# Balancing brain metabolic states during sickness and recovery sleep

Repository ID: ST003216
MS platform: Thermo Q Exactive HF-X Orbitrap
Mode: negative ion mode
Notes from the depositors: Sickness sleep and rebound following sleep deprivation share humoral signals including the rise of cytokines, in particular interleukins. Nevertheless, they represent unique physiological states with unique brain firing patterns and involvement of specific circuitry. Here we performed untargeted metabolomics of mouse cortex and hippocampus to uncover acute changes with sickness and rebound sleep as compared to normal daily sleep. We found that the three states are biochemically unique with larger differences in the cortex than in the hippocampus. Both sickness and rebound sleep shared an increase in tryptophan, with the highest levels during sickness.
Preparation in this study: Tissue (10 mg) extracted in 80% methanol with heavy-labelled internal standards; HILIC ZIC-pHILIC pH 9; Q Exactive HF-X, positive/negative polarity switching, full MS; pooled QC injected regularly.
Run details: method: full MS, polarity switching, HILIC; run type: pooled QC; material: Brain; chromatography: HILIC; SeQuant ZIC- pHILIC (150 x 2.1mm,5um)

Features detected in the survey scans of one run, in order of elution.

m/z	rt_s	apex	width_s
428.0044	554	8.8e5	8
180.8998	554	4.4e5	11
175.0480	554	2.9e5	4
157.1233	555	4.4e6	13
286.8948	555	1.2e6	7
439.0887	555	9.8e5	8
282.8901	555	5.3e5	8
256.0227	557	4.4e6	7
160.0614	557	1.7e6	9
89.0435	557	5.5e5	7
168.0430	557	3.5e5	9
318.0123	558	5.1e5	8
343.0909	558	5.0e5	7
196.0227	558	4.6e5	10
278.0045	558	3.7e5	7
479.0966	558	3.4e5	6
152.9958	558	3.4e5	10
86.5167	559	1.7e6	10
177.0481	559	1.2e6	10
397.1145	559	9.0e5	7
177.0505	559	8.4e5	9
532.1548	559	7.0e5	10
235.1703	559	6.7e5	76
140.0117	559	6.1e5	8
357.1068	559	6.0e5	11
92.0216	559	4.9e5	65
207.1026	559	3.5e5	93
304.0160	559	3.4e5	8
238.9573	559	3.3e5	10
173.3739	560	1.8e6	7
174.7112	560	1.8e6	7
296.0304	560	1.6e6	8
389.0966	560	1.5e6	9
84.0454	560	8.5e5	9
572.1630	560	4.6e5	8
131.0479	560	3.8e5	6
137.0405	561	3.4e6	10
74.0247	561	2.2e6	10
429.1044	561	7.9e5	7
250.1448	561	6.0e5	13
